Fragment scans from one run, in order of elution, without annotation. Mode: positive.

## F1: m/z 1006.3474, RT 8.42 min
<mz>149.0591 167.0711 168.0713 297.1157 329.1221 329.2414 330.1233 331.1335 491.1488 495.1859 496.1843 512.2062 513.2140</mz>
<height>34 459 28 46 999 34 123 22 20 47 32 102 31</height>

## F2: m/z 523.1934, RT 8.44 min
<mz>87.0515 145.0430 147.0584 149.0586 167.0657 177.0541 178.0710 185.1183 280.0161 283.0032 339.1130 382.0363</mz>
<height>73 54 72 129 110 999 132 78 54 70 69 73</height>

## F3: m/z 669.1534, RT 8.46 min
<mz>177.0554 178.0593 301.0704 331.0818 332.0895 333.0756 339.1067 340.1108 414.1995 544.9052 669.1562</mz>
<height>230 42 30 999 152 31 31 36 33 31 48</height>

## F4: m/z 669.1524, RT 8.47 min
<mz>145.0254 177.0544 178.0556 309.0947 321.0920 331.0837 332.0871 333.1173 339.1145 493.1195 495.1505</mz>
<height>28 198 34 21 23 999 200 24 33 21 22</height>

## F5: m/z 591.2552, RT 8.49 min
<mz>95.0856 107.0841 159.1125 179.0699 180.0713 187.1474 188.1509 197.0818 215.1427 216.1492 233.1513 299.0871 341.1209 359.1927 377.1959 378.1962 555.2497 573.2900</mz>
<height>84 74 63 131 39 492 99 144 999 164 196 117 45 73 647 244 38 38</height>

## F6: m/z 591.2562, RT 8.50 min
<mz>81.0698 95.0848 107.0836 159.1124 179.0724 187.1469 188.1525 197.0786 215.1434 216.1469 233.1546 234.1556 299.0883 341.1189 359.1802 377.1943 378.1980 555.2477</mz>
<height>48 79 85 54 132 441 75 152 999 212 154 36 67 60 123 740 248 36</height>

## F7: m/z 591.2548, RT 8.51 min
<mz>81.0706 95.0861 107.0850 159.1134 173.0938 177.0908 179.0701 187.1479 188.1533 197.0797 215.1424 216.1475 233.1545 234.1548 341.1106 359.1841 377.1964 378.1981</mz>
<height>43 101 47 56 39 37 140 407 57 98 999 135 174 51 39 107 618 213</height>

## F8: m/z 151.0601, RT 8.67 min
<mz>65.0413 67.0536 71.0115 77.0394 78.0425 79.0541 80.0272 91.0529 95.0892 103.0513 105.0675 107.0498 108.0560 109.0604 121.0654 122.0729 123.0815 124.0866</mz>
<height>60 232 52 192 71 259 52 146 67 134 103 739 734 66 111 69 999 82</height>

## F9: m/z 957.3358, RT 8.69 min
<mz>105.0683 123.0816 133.0640 134.0685 149.0591 151.0752 152.0782 169.0852 295.1180 311.1087 313.1268 314.1324 317.1389 318.1384 331.1378 479.1892 480.1938 611.2577</mz>
<height>30 36 848 56 25 999 98 158 26 56 237 34 69 29 108 86 22 24</height>

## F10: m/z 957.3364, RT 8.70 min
<mz>105.0680 123.0790 133.0643 134.0679 151.0749 152.0787 169.0852 295.1172 311.1141 313.1272 314.1291 317.1368 331.1373 332.1393 479.1853</mz>
<height>25 27 791 66 999 82 113 25 33 240 30 64 113 20 61</height>

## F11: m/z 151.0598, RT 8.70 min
<mz>65.0376 67.0549 77.0373 79.0545 80.0250 81.0365 91.0540 93.0698 95.0836 103.0539 105.0696 107.0490 108.0559 109.0624 121.0634 122.0710 123.0800 124.0853</mz>
<height>60 155 272 292 88 47 113 95 56 101 130 779 800 46 184 197 999 88</height>

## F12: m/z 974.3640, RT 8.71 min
<mz>105.0714 133.0643 134.0683 149.0627 151.0751 152.0752 169.0866 299.1283 311.1142 313.1306 317.1401 318.1427 329.1247 331.1399 479.1879 480.1971 496.2171 497.2275</mz>
<height>47 990 82 43 999 119 131 57 51 307 288 55 54 253 622 196 279 133</height>

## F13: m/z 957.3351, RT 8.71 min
<mz>123.0812 133.0646 134.0680 151.0751 152.0778 169.0852 295.1191 299.1286 311.1113 313.1275 314.1306 317.1380 331.1377 479.1921</mz>
<height>20 814 64 999 97 122 22 24 34 216 29 75 93 52</height>

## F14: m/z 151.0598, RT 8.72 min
<mz>67.0542 77.0382 79.0542 80.0244 80.0601 81.0331 91.0535 93.0698 95.0875 103.0532 105.0693 107.0485 108.0573 109.0605 121.0643 122.0739 123.0799 124.0836</mz>
<height>213 253 322 106 60 61 85 64 86 107 151 782 649 77 171 143 999 58</height>

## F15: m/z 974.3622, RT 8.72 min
<mz>133.0646 134.0683 151.0750 152.0791 167.0734 169.0869 313.1280 314.1263 317.1359 318.1350 329.1166 331.1372 332.1376 479.1899 479.3294 480.1906 496.2117 497.2392</mz>
<height>839 60 999 112 68 128 276 53 242 41 77 318 50 480 39 149 282 63</height>

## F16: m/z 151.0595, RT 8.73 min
<mz>67.0547 77.0376 79.0530 80.0244 81.0324 81.0679 91.0565 93.0682 95.0848 103.0548 105.0707 107.0485 108.0569 109.0608 121.0651 122.0728 123.0799 124.0870</mz>
<height>203 256 320 73 72 81 118 73 81 91 142 860 908 62 161 185 999 74</height>

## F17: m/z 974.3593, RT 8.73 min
<mz>133.0653 134.0658 149.0609 151.0751 152.0765 167.0697 169.0855 311.1133 313.1285 314.1293 317.1377 329.1280 331.1360 332.1379 479.1906 480.1920 496.2181 497.2205</mz>
<height>914 83 44 999 65 41 146 71 341 40 238 41 267 41 484 172 368 114</height>

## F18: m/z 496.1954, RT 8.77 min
<mz>95.0849 105.0702 109.0645 123.0793 131.0479 133.0645 134.0637 149.0656 151.0755 152.0784 169.0773 173.0575</mz>
<height>30 241 34 262 41 440 47 87 999 77 40 34</height>

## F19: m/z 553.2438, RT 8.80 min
<mz>127.0376 145.1067 151.0747 177.0811 187.1467 215.1424 216.1488 219.1887 233.1503 359.1978 377.2034</mz>
<height>36 53 55 42 77 999 142 34 120 55 65</height>

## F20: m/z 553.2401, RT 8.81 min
<mz>127.0344 187.1445 215.1424 216.1442 233.1652 234.1571 359.2184 360.1862 377.2025</mz>
<height>73 108 999 167 58 49 94 41 64</height>

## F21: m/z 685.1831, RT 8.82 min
<mz>103.0539 131.0512 163.0515 177.0538 178.0583 181.0545 311.0858 321.0916 330.1392 339.1059 340.1185</mz>
<height>31 63 43 999 103 64 45 49 43 145 39</height>

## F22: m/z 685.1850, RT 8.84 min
<mz>131.0474 145.0298 163.0389 177.0543 178.0581 181.0490 321.0988 329.1075 339.1079 340.1050</mz>
<height>78 26 31 999 125 105 51 34 160 25</height>

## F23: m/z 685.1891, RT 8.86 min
<mz>131.0486 145.0288 163.0399 177.0540 178.0604 181.0473 195.0623 321.0945 329.1048 339.1057 340.1070</mz>
<height>62 37 26 999 105 114 23 41 28 204 38</height>

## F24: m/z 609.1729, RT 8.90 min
<mz>131.0484 177.0546 178.0597 179.0696 195.0685 253.0898 321.0988 339.1071</mz>
<height>110 999 85 21 43 23 27 153</height>

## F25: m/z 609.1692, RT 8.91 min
<mz>131.0491 145.0256 177.0541 178.0588 195.0641 253.0895 321.0959 339.1088 340.1072</mz>
<height>90 26 999 121 31 63 67 197 22</height>

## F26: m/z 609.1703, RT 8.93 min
<mz>105.0307 131.0483 177.0543 178.0581 195.0622 253.0936 321.0974 339.1056</mz>
<height>35 113 999 102 24 55 66 145</height>

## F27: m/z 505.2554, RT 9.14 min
<mz>131.0447 143.0821 167.1004 171.1120 189.1259 217.1277 235.1334 236.1397 237.1390 331.1013 345.0976 346.1063 469.2579 470.2573</mz>
<height>21 43 23 42 31 43 999 121 27 21 618 66 159 41</height>

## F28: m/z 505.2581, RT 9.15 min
<mz>143.0835 171.1176 189.1265 207.1377 217.1243 235.1319 236.1374 253.1435 345.0964 346.1029 469.2550 470.2593</mz>
<height>45 52 32 34 45 999 143 39 474 44 115 40</height>

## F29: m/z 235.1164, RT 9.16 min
<mz>67.0551 79.0525 81.0693 91.0538 93.0723 105.0696 117.0673 119.0856 128.0627 129.0679 131.0837 143.0851 145.1020 147.1149 157.1053 159.1154 171.1173 175.1132</mz>
<height>206 160 181 491 148 999 189 257 170 266 470 496 278 277 125 198 127 135</height>

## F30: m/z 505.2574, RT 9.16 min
<mz>143.0847 171.1200 189.1272 217.1228 235.1328 236.1385 253.1446 345.0966 346.1015 469.2601 470.2570</mz>
<height>48 61 37 44 999 150 38 494 51 135 38</height>

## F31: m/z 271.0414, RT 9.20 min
<mz>119.0498 131.0852 145.0986 153.0182 153.1148</mz>
<height>172 285 222 999 160</height>

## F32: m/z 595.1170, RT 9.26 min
<mz>103.0517 127.0436 131.0486 132.0481 149.0608 149.1015 163.0501 232.1460 275.0861 275.2670 293.1048 303.0481 303.2723 304.0499 313.1293 381.1965</mz>
<height>54 64 999 92 198 43 56 43 109 51 120 388 42 95 46 54</height>

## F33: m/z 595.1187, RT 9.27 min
<mz>97.0347 125.1408 127.0375 131.0497 132.0506 149.0619 167.1373 247.2245 275.0929 293.1020 293.2807 294.0845 303.0460 304.0498</mz>
<height>46 47 39 999 105 140 48 37 88 101 45 53 376 64</height>

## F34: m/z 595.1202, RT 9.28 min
<mz>77.0393 97.0260 103.0566 113.1341 127.0334 131.0488 132.0498 149.0593 163.0355 202.1370 249.1455 275.0867 293.1013 303.0511 304.0580 346.1068 404.4082</mz>
<height>33 32 71 35 35 999 59 102 39 31 36 64 111 277 63 32 33</height>

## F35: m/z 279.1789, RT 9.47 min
<mz>81.0711 93.0699 105.0702 107.0857 109.1013 117.0708 119.0878 121.1006 131.0848 133.1000 145.1013 146.0994 158.1042 159.1171 160.1179 173.1319 201.1649 202.1697</mz>
<height>96 77 282 82 123 300 119 77 319 211 588 76 65 464 138 121 999 169</height>

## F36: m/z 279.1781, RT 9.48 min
<mz>69.0708 81.0690 91.0536 95.0844 105.0694 107.0855 109.1038 117.0713 119.0832 131.0835 145.1023 146.1024 159.1157 160.1195 161.1324 173.1337 201.1634 202.1696</mz>
<height>64 77 83 132 163 99 98 195 112 241 471 69 541 90 64 77 999 130</height>

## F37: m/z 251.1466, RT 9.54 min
<mz>67.0539 69.0695 79.0542 81.0696 91.0548 93.0693 105.0686 107.0862 109.1019 119.0862 121.1004 122.1123 131.0847 133.0981 145.1013 147.1174 159.1147 187.1449</mz>
<height>254 151 496 327 424 243 628 242 278 524 150 219 576 185 999 628 209 230</height>

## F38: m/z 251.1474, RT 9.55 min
<mz>67.0541 69.0686 79.0535 81.0690 91.0555 93.0701 95.0847 97.0647 105.0692 107.0851 109.1013 117.0704 119.0852 131.0860 145.1013 147.1159 159.1140 187.1471</mz>
<height>193 257 495 424 284 263 148 147 685 348 325 200 358 690 999 673 246 204</height>

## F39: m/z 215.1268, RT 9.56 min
<mz>79.0542 91.0559 93.0705 95.0839 105.0683 107.0838 116.0615 117.0697 119.0866 130.0776 131.0843 143.0854 144.0913 145.1001 157.1002 159.1145 187.1057 187.1482</mz>
<height>265 228 238 216 455 324 153 211 246 165 718 224 207 999 172 272 185 327</height>

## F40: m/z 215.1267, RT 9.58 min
<mz>79.0520 81.0694 91.0543 93.0701 95.0850 105.0705 107.0856 117.0689 119.0857 130.0787 131.0855 132.0896 143.0862 145.1004 159.0801 159.1171 187.1122 187.1442</mz>
<height>322 251 359 320 260 462 436 480 298 198 999 168 216 901 143 409 290 239</height>

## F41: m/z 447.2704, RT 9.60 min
<mz>107.0864 131.0877 145.1026 159.0843 159.1223 161.0961 171.1168 173.1263 187.1467 188.1493 189.1590 197.1345 213.1264 215.1419 216.1484 217.1336 241.1110 429.2662</mz>
<height>72 90 81 81 96 63 173 58 478 71 65 114 88 999 203 135 72 62</height>

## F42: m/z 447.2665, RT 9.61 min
<mz>79.0530 81.0688 93.0697 95.0864 105.0727 107.0864 143.0830 145.1033 159.0744 159.1136 171.1205 187.1459 188.1524 189.1643 197.1343 215.1435 216.1470 217.1213</mz>
<height>48 49 50 89 51 124 56 52 64 70 222 375 78 48 81 999 250 118</height>

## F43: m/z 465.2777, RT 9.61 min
<mz>81.0685 93.0689 95.0850 107.0841 109.1006 131.0851 159.1201 163.0765 177.0914 178.0954 187.1483 188.1517 189.1630 191.1058 215.1448 216.1471 233.1531 234.1567</mz>
<height>38 47 59 83 54 85 38 100 370 35 414 69 127 147 342 61 999 175</height>

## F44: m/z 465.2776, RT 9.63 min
<mz>81.0693 95.0859 107.0842 121.1021 131.0846 145.1002 159.1166 163.0763 173.0993 177.0916 187.1478 188.1509 189.1634 191.1064 215.1418 216.1507 233.1532 234.1628</mz>
<height>52 79 83 36 67 70 47 102 50 459 421 82 75 188 391 44 999 144</height>

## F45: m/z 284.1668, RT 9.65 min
<mz>81.0661 82.0665 93.0691 105.0695 112.0606 119.0865 131.0835 147.0816 147.1161 161.1581 175.1133 176.1140 183.1304 201.1273 203.1400 221.1424 229.1257 231.1521</mz>
<height>51 46 63 56 46 46 87 52 131 56 999 177 86 69 73 53 144 54</height>

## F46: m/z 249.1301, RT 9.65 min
<mz>67.0545 79.0534 81.0691 91.0554 93.0710 105.0705 107.0853 109.1008 117.0705 119.0855 122.1093 131.0854 133.1008 145.1002 147.1174 159.1169 175.1104 187.1483</mz>
<height>398 764 406 713 270 756 360 654 387 636 250 965 349 999 748 395 683 254</height>

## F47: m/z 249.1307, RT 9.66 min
<mz>67.0538 79.0531 81.0690 91.0543 93.0691 95.0861 105.0693 107.0849 109.1022 117.0691 119.0842 121.0999 131.0847 145.0996 147.1157 159.1176 175.1119 187.1471</mz>
<height>229 470 424 480 294 256 999 429 301 246 494 194 619 982 712 239 650 189</height>

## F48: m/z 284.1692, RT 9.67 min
<mz>105.0677 107.0885 133.0632 133.0985 143.0894 145.0967 147.0794 147.1175 161.1366 173.0550 175.1136 176.1160 177.1297 203.1414 229.1228 230.1302</mz>
<height>43 38 39 38 93 36 38 103 63 41 999 178 45 41 64 35</height>

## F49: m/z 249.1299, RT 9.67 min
<mz>69.0705 79.0541 81.0690 91.0552 93.0704 105.0696 107.0848 109.1005 117.0702 119.0854 131.0878 133.0967 145.1008 147.1155 159.0787 175.1114 176.1130 187.1483</mz>
<height>195 567 322 432 215 833 341 334 241 480 480 265 717 769 186 999 193 226</height>

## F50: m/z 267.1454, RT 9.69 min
<mz>91.0503 93.0739 105.0724 109.0972 131.0908 133.0974 135.0793 143.0840 145.0976 147.1129 157.0667 159.1010 161.1027 175.1096 176.1176 185.1338 186.1299 231.1517</mz>
<height>45 56 131 44 34 46 34 49 41 113 34 42 47 999 138 36 36 32</height>

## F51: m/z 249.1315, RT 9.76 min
<mz>81.0715 91.0535 93.0704 95.0839 105.0689 107.0866 117.0688 119.0858 129.0701 131.0855 133.0992 142.0785 143.0866 145.1002 147.1169 175.1119 176.1115 185.1319</mz>
<height>267 360 133 135 681 128 145 407 188 439 210 120 228 324 435 999 120 150</height>

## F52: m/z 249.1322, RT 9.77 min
<mz>79.0537 81.0711 91.0545 93.0697 95.0866 105.0696 107.0833 117.0680 119.0857 129.0693 131.0854 133.1025 143.0846 145.1022 147.1171 175.1110 176.1098 179.1090</mz>
<height>183 172 390 263 150 663 195 151 364 181 359 161 241 197 338 999 153 123</height>

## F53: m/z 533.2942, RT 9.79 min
<mz>105.0396 147.0550 175.1126 203.1448 221.1541 231.1371 232.1362 237.1387 247.1730 249.1491 250.1516 267.1606 285.0869 479.3042</mz>
<height>42 44 172 53 62 219 39 44 39 999 188 64 52 40</height>

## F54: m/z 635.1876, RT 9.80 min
<mz>131.0490 132.0527 145.0287 168.9882 177.0556 178.0603 179.0777 279.0964 280.1043 301.0789 321.0854 321.2133 322.1097 339.1089 340.1156 625.6068</mz>
<height>131 27 28 26 999 143 27 52 30 43 30 23 26 129 40 31</height>

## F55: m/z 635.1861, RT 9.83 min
<mz>131.0490 145.0253 177.0551 178.0585 179.0579 195.0811 279.1005 301.0752 321.0908 339.1067 340.1060</mz>
<height>109 23 999 81 36 23 66 53 49 114 37</height>

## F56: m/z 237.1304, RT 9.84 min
<mz>79.0544 81.0698 91.0543 93.0706 105.0687 107.0857 109.0625 117.0733 119.0846 121.0993 131.0839 133.1022 145.1003 147.1174 157.1032 159.1179 160.1180 175.1097</mz>
<height>233 266 351 463 935 287 226 251 782 171 543 255 305 999 236 820 194 323</height>

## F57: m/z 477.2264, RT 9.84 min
<mz>105.0732 111.0436 147.0542 147.1178 149.1428 175.1098 193.1213 194.1249 219.0952 221.1164 222.1251 239.1284</mz>
<height>40 24 26 135 23 109 281 39 27 999 96 55</height>

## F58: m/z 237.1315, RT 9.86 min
<mz>67.0540 81.0687 91.0552 93.0698 95.0841 105.0697 107.0841 119.0848 131.0835 133.1015 137.0594 143.0834 144.0924 145.0995 147.1170 157.1010 159.1176 175.1122</mz>
<height>225 208 545 461 156 999 370 876 556 323 162 183 208 369 902 240 969 163</height>

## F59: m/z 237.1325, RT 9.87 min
<mz>79.0521 81.0688 91.0545 93.0699 95.0860 105.0688 107.0856 109.0652 117.0699 119.0851 131.0846 133.1011 137.0605 145.0999 147.1169 157.1003 159.1167 173.1321</mz>
<height>249 355 410 483 177 815 290 290 238 597 546 305 158 299 743 205 999 259</height>

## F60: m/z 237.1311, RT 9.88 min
<mz>79.0545 81.0690 91.0544 93.0687 95.0864 105.0700 107.0860 109.0651 117.0688 119.0853 129.0690 131.0862 133.1004 145.1015 147.1168 157.1025 159.1166 160.1205</mz>
<height>205 254 406 376 156 769 278 167 250 689 155 526 371 389 730 147 999 139</height>

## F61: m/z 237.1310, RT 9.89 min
<mz>79.0534 81.0676 91.0543 93.0712 95.0864 105.0692 107.0856 109.0641 117.0721 119.0861 131.0845 133.1017 144.0912 145.0993 147.1153 157.0971 159.1171 173.1329</mz>
<height>216 245 451 453 174 834 180 161 249 714 575 376 184 395 667 292 999 201</height>

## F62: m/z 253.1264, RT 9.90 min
<mz>79.0514 81.0686 91.0552 93.0717 105.0691 107.0853 119.0850 131.0842 133.1015 143.0895 145.0994 147.0789 147.1184 161.1289 171.1209 189.1265 207.1392 217.1271</mz>
<height>108 231 140 109 323 133 315 217 205 124 131 117 178 276 211 999 275 160</height>

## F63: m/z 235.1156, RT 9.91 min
<mz>79.0534 81.0694 91.0548 93.0703 105.0698 107.0856 109.0645 117.0706 119.0859 121.0999 131.0862 133.1004 143.0831 144.0914 145.1021 147.1146 157.0980 159.1169</mz>
<height>297 358 282 309 763 356 275 155 977 174 506 247 160 183 290 465 333 999</height>

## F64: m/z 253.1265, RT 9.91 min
<mz>81.0680 91.0542 93.0735 105.0685 107.0860 119.0856 131.0800 133.1015 143.0834 145.1013 147.0796 147.1148 161.1294 171.1153 189.1265 190.1303 207.1376 217.1183</mz>
<height>405 177 184 531 236 200 156 184 204 122 172 178 378 322 999 164 315 166</height>

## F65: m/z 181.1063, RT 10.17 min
<mz>67.0532 69.0693 77.0382 79.0553 81.0692 91.0549 93.0695 95.0864 105.0704 107.0846 108.0882 111.0429 119.0826 121.0640 121.1028 135.1164 145.0995 163.1101</mz>
<height>175 152 128 395 403 401 867 348 261 999 188 139 134 270 459 709 157 286</height>

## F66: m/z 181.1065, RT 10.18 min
<mz>77.0383 79.0542 81.0704 91.0535 93.0696 95.0834 97.0670 105.0695 107.0864 108.0905 119.0848 121.0639 121.1013 125.0570 135.1173 139.0740 145.1033 163.1132</mz>
<height>136 347 193 253 661 356 100 240 999 84 119 169 342 85 478 140 115 201</height>

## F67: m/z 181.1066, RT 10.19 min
<mz>67.0546 69.0718 77.0388 79.0555 81.0692 91.0555 93.0704 95.0851 97.0646 105.0703 107.0857 119.0857 121.0647 121.1009 135.1169 136.1203 145.1015 163.1116</mz>
<height>136 151 135 325 303 341 951 320 115 254 999 171 244 466 827 125 184 301</height>

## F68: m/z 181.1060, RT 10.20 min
<mz>67.0536 69.0309 69.0697 77.0373 79.0527 81.0692 91.0532 93.0698 95.0833 97.0630 105.0712 107.0859 121.0626 121.1003 135.1161 139.0725 145.1001 163.1126</mz>
<height>129 114 169 117 468 292 504 999 388 109 271 890 266 383 668 132 190 345</height>

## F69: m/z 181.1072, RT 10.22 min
<mz>67.0538 69.0678 77.0393 79.0541 81.0708 91.0547 93.0692 95.0857 105.0703 107.0848 108.0875 119.0854 121.0636 121.1010 135.1171 139.0779 145.0997 163.1109</mz>
<height>114 180 159 270 235 360 999 499 461 894 108 221 348 573 807 104 95 319</height>

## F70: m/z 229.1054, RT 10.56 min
<mz>91.0543 105.0695 115.0552 117.0683 119.0870 128.0617 129.0684 131.0843 141.0693 142.0790 143.0847 145.0682 145.0978 153.0680 155.0848 168.0934 171.0829 185.1299</mz>
<height>249 273 277 224 195 624 434 258 447 424 546 281 184 462 999 512 452 369</height>

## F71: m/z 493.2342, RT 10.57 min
<mz>129.0720 167.1172 173.0573 174.0642 176.0953 187.0738 187.1550 211.1084 215.1109 229.1223 230.1219 231.1373 247.1319 440.2221 478.3950</mz>
<height>26 28 129 33 27 36 28 36 31 999 131 115 36 33 28</height>

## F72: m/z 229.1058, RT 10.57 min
<mz>91.0541 115.0553 117.0705 128.0607 129.0693 131.0846 141.0704 142.0767 143.0865 145.0675 153.0687 155.0541 155.0846 168.0925 171.0814 173.0628 183.0817 211.1108</mz>
<height>185 240 169 689 435 260 464 355 492 197 513 171 999 526 701 148 176 239</height>

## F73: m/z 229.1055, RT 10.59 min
<mz>91.0534 115.0540 128.0602 129.0692 131.0855 141.0710 142.0765 143.0859 145.0636 153.0699 154.0742 155.0500 155.0843 156.0882 168.0913 171.0806 183.0792 211.1098</mz>
<height>209 195 747 289 233 424 391 452 305 509 204 219 999 228 536 945 214 250</height>

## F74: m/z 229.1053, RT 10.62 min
<mz>115.0556 128.0626 129.0685 141.0701 142.0767 143.0847 145.0662 153.0694 154.0769 155.0548 155.0855 156.0827 167.0834 168.0932 169.0980 171.0814 183.0821 211.1136</mz>
<height>182 416 367 452 327 375 146 358 132 211 999 135 202 438 129 507 146 199</height>

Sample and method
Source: Eremophila interstans
Acquired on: micrOTOF-Q II
Phylogenetic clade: h
Material: leaf extract
Setting: eremean
Data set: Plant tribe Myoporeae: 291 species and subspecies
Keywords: Eremophila, Scrophulariaceae, Myoporeae, diterpenoid, serrulatane, viscidane
